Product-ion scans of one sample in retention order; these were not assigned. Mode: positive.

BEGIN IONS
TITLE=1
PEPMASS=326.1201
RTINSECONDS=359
149.066 100
105.038 93
199.054 23
225.070 12
150.069 11
181.043 8
303.083 7
106.041 5
207.059 4
95.052 4
226.072 3
77.041 3
200.056 3
163.031 2
END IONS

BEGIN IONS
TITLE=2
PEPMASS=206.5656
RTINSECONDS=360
105.038 100
197.020 96
179.009 60
95.053 25
160.998 24
198.024 10
77.041 8
117.006 6
184.008 5
106.045 4
180.012 3
56.970 3
202.026 3
199.055 2
END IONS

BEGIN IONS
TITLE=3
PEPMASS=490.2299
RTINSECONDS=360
334.110 100
149.066 59
105.038 38
475.125 32
371.095 14
389.106 9
215.031 9
335.112 8
285.076 8
476.128 7
197.020 7
267.065 7
150.069 5
179.009 4
END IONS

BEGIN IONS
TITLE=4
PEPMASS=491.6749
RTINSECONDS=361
334.110 100
149.066 67
105.038 44
475.125 35
371.095 15
335.113 13
215.032 11
476.128 10
389.106 10
285.076 10
197.020 8
267.065 8
150.069 7
179.009 6
END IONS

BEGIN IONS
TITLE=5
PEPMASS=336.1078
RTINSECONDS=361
105.038 100
149.066 88
215.031 71
197.020 49
179.009 28
160.998 13
150.069 12
285.076 10
267.065 8
106.042 8
95.053 6
216.035 5
77.042 5
233.043 4
END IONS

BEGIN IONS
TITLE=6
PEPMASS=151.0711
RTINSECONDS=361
105.039 100
95.053 34
77.041 26
149.066 15
106.043 12
96.056 3
END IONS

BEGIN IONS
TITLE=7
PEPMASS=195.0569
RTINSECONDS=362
105.039 100
179.009 62
160.997 20
95.053 20
77.042 18
135.049 15
117.004 12
91.058 6
107.050 6
END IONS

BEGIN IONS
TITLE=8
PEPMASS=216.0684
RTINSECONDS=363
105.038 100
197.020 93
179.009 54
160.997 29
95.053 18
77.041 12
117.005 6
56.968 5
198.025 4
106.042 3
184.013 3
165.998 3
180.012 3
202.027 3
END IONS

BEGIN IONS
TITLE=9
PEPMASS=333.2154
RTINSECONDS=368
149.065 100
105.037 43
333.215 20
150.069 20
121.032 7
215.031 5
215.113 5
247.094 4
331.203 4
81.074 4
197.016 4
106.041 4
309.186 3
261.113 3
END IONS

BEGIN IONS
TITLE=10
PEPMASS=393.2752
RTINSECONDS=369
393.275 100
335.201 12
353.213 9
336.206 4
354.216 3
317.191 3
373.240 2
391.255 2
337.213 2
355.228 1
107.090 1
229.082 1
95.089 1
375.263 1
END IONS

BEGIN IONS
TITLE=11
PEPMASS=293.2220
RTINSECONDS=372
293.222 100
151.117 57
95.053 20
121.070 9
165.134 6
105.074 6
163.119 6
107.052 6
117.074 5
93.074 5
149.102 4
135.122 4
275.214 4
109.070 4
END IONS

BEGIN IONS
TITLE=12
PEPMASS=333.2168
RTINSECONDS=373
149.065 100
105.038 41
333.219 23
247.094 17
229.084 15
150.069 12
261.109 11
217.083 10
293.223 9
215.069 9
233.078 9
215.029 9
95.089 8
331.196 7
END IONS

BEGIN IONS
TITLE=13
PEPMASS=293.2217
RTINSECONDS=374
293.223 100
151.118 72
95.052 42
163.118 9
165.134 9
149.102 8
223.141 8
81.073 8
121.069 7
93.074 7
152.121 7
145.107 6
105.073 6
107.088 6
END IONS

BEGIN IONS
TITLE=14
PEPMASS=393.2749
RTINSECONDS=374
391.260 100
393.275 27
233.079 6
149.064 5
373.240 5
367.194 4
355.230 4
349.183 3
215.068 3
END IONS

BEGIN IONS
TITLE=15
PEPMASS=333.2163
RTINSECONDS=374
149.066 100
105.037 35
333.216 29
247.094 22
215.068 21
233.078 20
231.097 16
229.083 15
331.199 10
150.068 8
211.070 7
215.031 7
179.009 7
275.112 6
END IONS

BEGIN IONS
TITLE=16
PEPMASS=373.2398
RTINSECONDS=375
149.065 100
371.290 97
293.224 49
105.038 29
311.201 15
294.224 14
249.072 12
95.089 11
247.094 10
229.086 10
109.106 9
329.213 9
180.153 9
107.089 8
END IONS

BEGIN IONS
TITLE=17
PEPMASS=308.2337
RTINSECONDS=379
164.113 100
192.145 96
290.221 20
193.149 11
293.223 9
165.115 9
178.131 9
122.065 8
262.228 8
138.133 7
107.089 7
150.133 4
97.105 4
99.085 3
END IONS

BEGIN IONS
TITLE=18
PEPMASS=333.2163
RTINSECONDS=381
149.066 100
333.215 71
331.202 57
105.038 37
150.068 10
245.080 9
98.979 9
247.098 9
107.089 7
111.085 6
121.110 5
151.117 5
154.947 5
END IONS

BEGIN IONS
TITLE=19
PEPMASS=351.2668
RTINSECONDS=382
151.118 100
277.228 56
95.053 33
133.106 31
165.136 31
81.037 30
329.216 30
93.072 29
349.211 29
95.089 27
249.233 26
311.203 24
351.268 24
109.105 22
END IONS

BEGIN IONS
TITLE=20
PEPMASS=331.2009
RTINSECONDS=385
149.066 100
331.202 80
105.038 44
156.144 21
128.113 21
157.146 13
150.070 12
329.211 11
128.150 9
129.115 8
93.074 7
245.082 7
129.149 7
163.081 5
END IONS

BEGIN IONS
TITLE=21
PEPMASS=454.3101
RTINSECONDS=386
313.286 100
155.017 69
369.210 38
351.197 24
314.289 20
98.987 17
405.178 16
282.290 14
423.190 9
173.027 6
370.213 6
333.186 5
352.203 5
451.320 5
END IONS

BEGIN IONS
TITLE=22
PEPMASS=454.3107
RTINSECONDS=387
313.287 100
155.017 37
314.290 25
369.211 23
98.988 21
282.291 16
351.197 11
405.177 10
173.028 6
423.185 5
95.089 5
387.170 5
406.183 4
283.293 4
END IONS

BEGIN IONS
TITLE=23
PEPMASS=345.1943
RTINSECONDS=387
345.195 100
105.037 49
289.130 42
163.082 38
233.067 10
343.238 8
106.041 6
215.052 6
290.133 6
93.075 4
255.244 4
109.104 4
98.981 3
284.315 3
END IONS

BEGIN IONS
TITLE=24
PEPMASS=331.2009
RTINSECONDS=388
149.066 100
105.037 44
331.201 19
150.068 14
329.187 8
106.041 8
311.200 8
159.124 7
109.105 7
147.123 6
131.090 5
327.194 5
107.090 5
121.106 5
END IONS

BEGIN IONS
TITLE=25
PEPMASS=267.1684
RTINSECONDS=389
267.167 100
98.987 16
154.948 13
249.155 13
172.959 12
184.080 12
190.972 12
136.938 11
265.151 11
215.029 10
228.990 7
185.089 7
131.007 7
197.020 6
END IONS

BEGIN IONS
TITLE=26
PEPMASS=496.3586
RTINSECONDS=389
184.081 100
496.359 24
104.111 19
185.085 6
125.006 5
313.287 5
478.347 4
493.332 3
86.100 3
494.336 3
405.184 2
258.119 2
END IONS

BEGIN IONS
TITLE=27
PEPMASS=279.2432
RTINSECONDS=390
95.089 100
81.073 73
109.105 31
67.057 27
135.122 20
79.058 19
93.074 19
131.090 19
107.089 18
133.106 17
147.122 12
145.107 12
91.058 11
119.091 11
END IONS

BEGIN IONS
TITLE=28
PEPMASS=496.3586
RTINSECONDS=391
184.080 100
104.111 22
496.359 19
493.331 6
313.284 6
494.340 6
86.100 6
185.084 5
125.004 5
478.348 4
335.202 4
165.098 3
437.209 3
353.215 3
END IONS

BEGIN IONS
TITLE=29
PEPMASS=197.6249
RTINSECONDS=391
130.051 100
151.077 92
81.072 81
167.045 71
185.057 67
110.981 60
95.089 59
189.048 58
193.046 52
181.060 47
165.013 47
155.044 45
137.033 43
97.972 43
END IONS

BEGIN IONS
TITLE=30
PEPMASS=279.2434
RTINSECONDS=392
95.089 100
81.073 95
67.057 34
109.105 33
93.073 26
79.058 22
135.123 18
107.089 16
131.090 14
91.059 13
145.107 12
149.139 12
121.107 11
173.140 9
END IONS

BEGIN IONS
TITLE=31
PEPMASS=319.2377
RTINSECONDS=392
319.233 100
105.036 67
317.194 49
215.032 38
147.003 37
149.066 29
131.090 26
179.010 25
121.108 25
81.074 20
128.991 19
165.015 19
185.054 18
199.071 18
END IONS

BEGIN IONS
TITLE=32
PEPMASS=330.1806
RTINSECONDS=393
105.038 100
215.031 60
197.021 42
149.066 39
163.082 20
179.008 18
160.998 15
95.091 14
283.134 14
81.073 13
199.075 11
217.085 10
265.122 9
317.191 9
END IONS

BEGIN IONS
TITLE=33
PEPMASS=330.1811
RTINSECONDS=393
105.038 100
215.032 65
149.066 46
197.021 41
179.009 20
317.192 15
81.073 13
217.084 13
283.133 12
106.042 12
95.090 12
163.084 10
265.123 10
160.999 8
END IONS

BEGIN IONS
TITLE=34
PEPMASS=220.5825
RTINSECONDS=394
215.031 100
197.021 77
105.039 68
179.009 63
217.084 54
199.073 28
160.996 23
203.068 19
151.075 17
95.053 14
117.001 12
185.057 12
130.053 10
189.053 9
END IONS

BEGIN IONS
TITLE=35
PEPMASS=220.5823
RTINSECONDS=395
215.031 100
197.021 73
105.039 72
179.010 36
217.084 23
160.998 19
95.053 14
77.042 9
199.074 8
198.026 8
216.036 7
117.004 6
185.057 6
81.072 5
END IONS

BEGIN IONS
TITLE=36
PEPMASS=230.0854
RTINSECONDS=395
215.032 100
105.038 69
197.020 68
179.009 33
160.999 16
95.053 8
77.041 6
216.036 4
198.023 3
56.968 3
217.085 3
106.043 3
117.005 3
180.012 2
END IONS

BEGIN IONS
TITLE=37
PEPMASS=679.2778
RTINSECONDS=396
337.119 100
365.151 59
338.123 23
366.154 15
335.203 7
353.215 6
339.124 3
677.364 3
676.427 3
659.351 3
END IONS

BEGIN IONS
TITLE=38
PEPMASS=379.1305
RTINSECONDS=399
163.082 100
105.037 88
337.217 32
335.202 17
353.213 14
164.088 13
355.228 8
319.206 7
369.211 6
106.042 6
377.339 6
336.207 5
338.226 4
354.217 4
END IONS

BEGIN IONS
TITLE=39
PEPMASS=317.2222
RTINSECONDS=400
149.066 100
105.038 48
317.222 10
150.070 9
106.041 4
273.151 3
215.034 3
271.136 2
END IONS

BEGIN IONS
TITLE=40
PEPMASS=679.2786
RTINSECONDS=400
365.151 100
337.119 47
366.155 22
337.219 13
338.122 10
335.233 8
355.231 5
338.223 3
367.158 2
END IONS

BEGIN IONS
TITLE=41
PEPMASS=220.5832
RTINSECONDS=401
215.032 100
105.038 87
197.021 75
179.009 41
160.997 19
95.053 11
216.039 10
77.042 9
117.006 6
106.043 6
198.025 5
180.013 3
219.023 2
150.991 2
END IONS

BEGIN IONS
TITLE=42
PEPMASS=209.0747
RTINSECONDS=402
105.039 100
197.020 96
179.009 53
95.054 24
77.042 19
160.999 19
189.051 16
149.067 15
203.069 12
199.074 10
171.039 8
106.043 8
117.007 7
207.063 7
END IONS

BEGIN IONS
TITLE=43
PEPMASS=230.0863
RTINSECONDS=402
215.033 100
105.039 68
197.022 66
179.010 37
160.998 15
95.053 9
77.042 7
216.035 4
106.042 3
117.007 3
211.039 3
198.026 3
56.969 2
END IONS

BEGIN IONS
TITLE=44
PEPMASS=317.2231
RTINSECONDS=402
149.067 100
105.038 42
317.223 15
150.070 12
106.042 4
215.034 4
95.090 3
END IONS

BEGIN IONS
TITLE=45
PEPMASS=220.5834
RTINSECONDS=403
215.033 100
197.023 67
105.039 66
179.010 39
160.999 12
95.053 9
77.042 7
216.036 6
106.043 5
117.005 4
150.990 4
198.026 3
169.002 3
217.087 3
END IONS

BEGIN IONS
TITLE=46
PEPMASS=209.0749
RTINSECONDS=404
105.040 100
197.022 86
179.012 45
95.052 19
77.043 19
150.069 17
199.074 17
189.053 17
185.056 16
203.070 16
160.999 14
193.047 13
175.037 13
128.992 11
END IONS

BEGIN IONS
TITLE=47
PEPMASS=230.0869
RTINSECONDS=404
215.033 100
105.039 74
197.022 65
179.010 36
160.999 15
95.053 11
77.042 6
106.043 4
198.025 3
216.037 3
211.038 2
117.006 2
END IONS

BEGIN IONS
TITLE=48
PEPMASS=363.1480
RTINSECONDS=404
105.038 100
163.083 52
215.033 27
164.087 17
197.021 17
106.042 14
243.111 14
179.010 10
160.999 4
95.053 3
77.043 3
END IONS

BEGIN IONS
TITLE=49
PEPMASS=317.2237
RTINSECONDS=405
149.067 100
105.039 47
317.223 44
150.070 8
95.090 3
215.035 3
110.979 3
163.124 2
189.055 2
END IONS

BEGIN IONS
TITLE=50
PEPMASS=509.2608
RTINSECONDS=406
163.083 100
105.038 88
503.161 80
362.145 69
399.130 54
301.123 29
504.163 24
215.033 17
381.119 15
400.133 13
197.021 11
164.086 9
106.042 9
363.149 9
END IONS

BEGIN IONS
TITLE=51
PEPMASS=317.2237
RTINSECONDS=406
149.067 100
317.224 50
105.038 35
150.071 7
106.043 4
215.033 4
95.054 2
128.989 2
END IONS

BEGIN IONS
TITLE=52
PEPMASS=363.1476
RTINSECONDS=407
105.038 100
163.083 69
243.110 36
215.033 24
164.086 23
106.041 16
197.021 15
179.010 9
319.063 5
160.999 4
95.054 3
165.090 2
244.114 2
END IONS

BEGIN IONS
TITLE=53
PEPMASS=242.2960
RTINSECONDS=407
215.033 100
105.038 85
197.021 62
179.010 36
242.295 13
106.042 12
160.998 12
95.052 11
216.036 10
233.044 9
198.029 7
163.084 5
239.045 5
98.992 4
END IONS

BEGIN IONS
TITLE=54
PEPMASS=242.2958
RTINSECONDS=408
215.032 100
197.022 66
105.038 66
179.010 37
160.998 12
233.045 11
242.297 11
216.037 10
106.044 8
163.085 8
239.045 6
198.026 6
217.084 5
95.054 5
END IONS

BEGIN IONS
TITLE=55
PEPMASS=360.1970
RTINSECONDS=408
163.083 100
105.038 87
215.033 11
164.087 8
197.021 7
106.041 7
179.011 4
319.066 2
160.999 2
END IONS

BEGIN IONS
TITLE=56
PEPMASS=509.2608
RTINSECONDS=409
163.083 100
105.038 94
362.145 85
503.162 85
399.130 65
339.305 38
301.124 34
504.166 28
215.033 18
400.132 18
381.120 14
319.064 14
197.022 11
164.085 11
END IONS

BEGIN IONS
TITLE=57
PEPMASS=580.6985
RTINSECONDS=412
580.699 100
578.692 31
579.027 30
578.388 15
133.092 10
578.890 10
451.249 6
407.222 6
144.084 6
89.063 6
177.120 5
495.277 5
247.217 5
577.400 3
END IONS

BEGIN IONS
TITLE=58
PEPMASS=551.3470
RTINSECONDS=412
551.346 100
549.341 49
549.674 45
133.092 10
451.247 8
89.063 6
177.120 6
495.278 6
407.222 5
548.389 5
247.218 5
144.084 5
121.070 4
363.192 3
END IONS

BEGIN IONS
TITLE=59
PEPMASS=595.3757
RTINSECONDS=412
595.376 100
593.370 25
593.703 23
133.092 8
407.221 6
177.121 5
247.217 5
451.250 5
89.063 5
144.084 4
317.224 4
495.277 4
592.379 3
291.247 3
END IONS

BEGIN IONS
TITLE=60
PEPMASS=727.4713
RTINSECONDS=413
727.470 100
133.093 5
724.461 5
724.966 4
247.218 3
177.121 3
89.064 3
291.247 2
725.477 2
144.085 2
166.099 2
451.252 2
407.224 2
495.280 1
END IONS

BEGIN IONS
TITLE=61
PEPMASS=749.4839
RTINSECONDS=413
749.484 100
746.474 4
133.092 4
746.982 3
144.084 3
247.218 3
291.246 3
747.487 2
177.121 2
166.099 2
451.252 2
89.064 2
407.224 2
495.279 2
END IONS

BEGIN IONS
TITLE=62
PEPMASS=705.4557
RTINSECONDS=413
705.456 100
702.448 5
365.152 5
133.092 4
702.948 4
247.218 3
337.222 3
177.122 3
703.454 2
291.246 2
407.225 2
144.084 2
451.253 2
166.100 2
END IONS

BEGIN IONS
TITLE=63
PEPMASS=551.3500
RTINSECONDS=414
551.350 100
549.343 56
549.677 48
133.092 13
177.121 8
451.252 8
89.064 7
407.224 7
247.216 5
548.360 5
495.281 5
548.401 5
144.085 4
121.070 3
END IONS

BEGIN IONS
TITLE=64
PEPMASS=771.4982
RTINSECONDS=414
771.498 100
133.092 5
768.997 4
768.490 4
247.218 4
177.122 3
291.246 3
144.085 3
166.098 3
89.064 2
451.252 2
769.510 2
407.223 2
188.113 2
END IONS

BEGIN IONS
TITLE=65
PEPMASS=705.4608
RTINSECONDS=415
705.461 100
133.093 4
702.451 4
702.953 4
247.220 3
365.156 3
89.064 3
177.123 2
291.249 2
337.223 2
703.459 2
407.225 2
166.100 2
451.255 2
END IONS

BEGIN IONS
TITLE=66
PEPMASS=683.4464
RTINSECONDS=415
683.446 100
680.436 5
133.093 4
680.940 4
247.220 3
177.122 2
681.444 2
89.065 2
291.248 2
144.085 2
451.255 2
166.100 2
407.225 2
495.283 1
END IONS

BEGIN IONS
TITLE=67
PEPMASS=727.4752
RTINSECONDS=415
727.475 100
133.093 4
724.466 4
724.970 4
247.219 3
291.249 3
177.122 2
89.065 2
451.254 2
144.085 2
166.100 2
725.473 2
407.229 2
188.114 2
END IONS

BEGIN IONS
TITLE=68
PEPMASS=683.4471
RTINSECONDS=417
683.447 100
680.438 5
133.094 4
680.938 4
247.220 3
681.443 2
144.086 2
177.123 2
89.065 2
451.256 2
291.249 2
407.226 2
166.101 2
495.286 1
END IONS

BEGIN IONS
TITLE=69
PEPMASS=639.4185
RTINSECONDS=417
639.419 100
636.410 6
636.911 4
133.094 3
247.220 3
177.123 2
637.413 2
89.065 2
291.249 2
144.086 2
451.255 1
166.101 1
407.226 1
337.223 1
END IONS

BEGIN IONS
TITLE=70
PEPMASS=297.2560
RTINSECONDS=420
169.130 100
95.090 50
155.151 25
109.107 24
81.073 21
135.123 18
183.147 17
297.254 17
107.090 13
133.108 11
79.058 10
93.075 10
151.120 10
121.106 9
END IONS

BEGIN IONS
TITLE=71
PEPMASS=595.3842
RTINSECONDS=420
595.384 100
592.376 7
592.878 4
133.092 3
593.381 3
89.064 2
177.120 2
247.218 2
297.254 2
451.250 1
291.245 1
407.223 1
121.070 1
144.084 1
END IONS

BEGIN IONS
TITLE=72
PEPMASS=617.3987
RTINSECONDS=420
617.398 100
319.240 40
320.242 7
614.388 6
615.392 4
615.059 4
614.892 4
540.028 3
614.727 3
133.093 3
144.085 2
89.064 2
451.249 2
177.122 2
END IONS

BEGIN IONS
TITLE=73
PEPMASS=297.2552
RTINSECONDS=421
183.146 100
169.130 97
95.090 62
81.073 38
109.106 36
169.166 34
155.150 24
135.122 19
93.074 18
251.248 15
107.091 14
79.057 12
121.107 11
67.058 9
END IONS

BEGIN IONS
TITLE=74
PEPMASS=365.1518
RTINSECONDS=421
365.151 100
243.107 5
109.104 4
107.090 4
353.226 4
163.036 3
363.262 3
341.219 3
105.043 3
133.088 3
247.098 3
357.242 3
END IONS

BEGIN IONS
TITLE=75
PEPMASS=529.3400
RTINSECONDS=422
529.341 100
526.336 10
527.342 6
526.831 6
133.093 4
233.088 3
526.664 3
526.999 2
89.062 2
247.214 2
477.252 2
177.120 1
451.246 1
505.319 1
END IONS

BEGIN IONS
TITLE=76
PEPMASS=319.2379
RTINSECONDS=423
319.239 100
317.213 7
95.089 5
109.105 5
317.710 5
105.037 5
203.067 5
277.113 4
106.043 4
155.046 4
81.069 4
207.064 4
89.066 4
149.067 3
END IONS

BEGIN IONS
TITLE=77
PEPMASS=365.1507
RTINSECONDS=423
365.152 100
363.267 10
243.110 7
105.039 5
163.080 5
195.127 4
353.211 4
251.093 4
341.212 3
363.224 3
89.061 3
105.071 3
207.065 3
335.199 3
END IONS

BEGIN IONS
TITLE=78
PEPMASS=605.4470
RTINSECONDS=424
605.448 100
602.233 2
319.238 2
603.395 1
307.238 1
603.233 1
133.091 1
89.064 1
602.381 1
320.241 1
365.153 1
177.119 1
END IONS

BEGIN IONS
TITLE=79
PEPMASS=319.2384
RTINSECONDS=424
319.238 100
135.122 8
105.039 7
317.199 6
231.107 5
251.090 4
273.113 4
233.081 4
207.065 4
209.126 4
181.045 4
183.145 3
149.064 3
231.139 3
END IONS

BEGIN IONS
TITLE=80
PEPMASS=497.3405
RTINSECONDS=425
497.341 100
155.017 33
98.988 11
494.332 10
494.834 7
495.335 4
173.029 3
133.091 3
241.227 2
89.063 2
229.058 2
177.120 2
477.320 1
433.213 1
END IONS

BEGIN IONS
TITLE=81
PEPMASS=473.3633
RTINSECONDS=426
473.365 100
471.314 1
END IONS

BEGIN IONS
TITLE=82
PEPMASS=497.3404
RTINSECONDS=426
497.341 100
155.018 25
494.333 10
98.988 7
494.834 6
495.333 4
173.029 3
133.092 3
241.228 3
89.064 2
229.058 1
177.120 1
433.215 1
95.090 1
END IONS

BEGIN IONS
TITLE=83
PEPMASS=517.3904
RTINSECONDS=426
517.392 100
515.339 2
515.384 2
133.092 1
89.064 1
177.000 1
177.119 1
251.039 1
195.012 1
END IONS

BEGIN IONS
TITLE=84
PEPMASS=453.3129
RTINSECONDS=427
453.313 100
450.304 27
450.807 19
451.312 8
133.091 4
371.229 4
241.227 3
251.089 3
277.106 3
89.064 2
353.218 2
207.063 2
357.247 2
428.291 1
END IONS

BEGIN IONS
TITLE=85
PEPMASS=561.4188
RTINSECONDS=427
561.420 100
559.366 3
133.091 2
89.063 2
558.363 1
177.121 1
558.864 1
166.099 1
144.084 1
333.203 1
END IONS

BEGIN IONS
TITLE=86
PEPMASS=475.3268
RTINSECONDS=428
473.365 100
475.327 45
472.318 6
472.821 5
END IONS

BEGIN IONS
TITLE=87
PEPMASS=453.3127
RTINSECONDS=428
453.313 100
450.304 30
450.807 19
451.307 9
133.092 3
251.091 3
241.226 3
89.063 2
428.295 2
277.107 2
451.810 2
371.229 2
207.064 2
233.081 2
END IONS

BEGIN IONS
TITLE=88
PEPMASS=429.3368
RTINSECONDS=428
429.337 100
339.236 6
357.244 3
340.239 3
358.251 2
251.091 2
375.258 1
406.275 1
207.063 1
427.287 1
321.224 1
427.319 1
277.109 1
233.080 1
END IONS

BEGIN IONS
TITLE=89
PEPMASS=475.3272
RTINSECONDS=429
475.327 100
473.365 95
472.319 17
472.820 13
133.092 2
END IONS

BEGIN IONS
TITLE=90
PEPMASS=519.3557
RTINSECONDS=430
519.355 100
517.393 48
516.346 9
516.849 6
133.092 3
89.063 2
177.120 1
195.012 1
251.040 1
177.000 1
144.085 1
END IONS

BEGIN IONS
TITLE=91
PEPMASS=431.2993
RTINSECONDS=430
429.337 100
431.299 24
428.291 19
428.793 15
251.092 3
277.109 3
89.064 2
406.277 2
233.080 2
END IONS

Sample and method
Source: Homo sapiens
Acquired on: impact
Method: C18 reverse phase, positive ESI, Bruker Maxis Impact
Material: feces
Clinical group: type 1 diabetes
Extract: methanol-water (1:1)
Dataset: SEED Grants - - Fecal
Keywords: GNPS, SEED Grants, Metabolomics, Fecal
Repository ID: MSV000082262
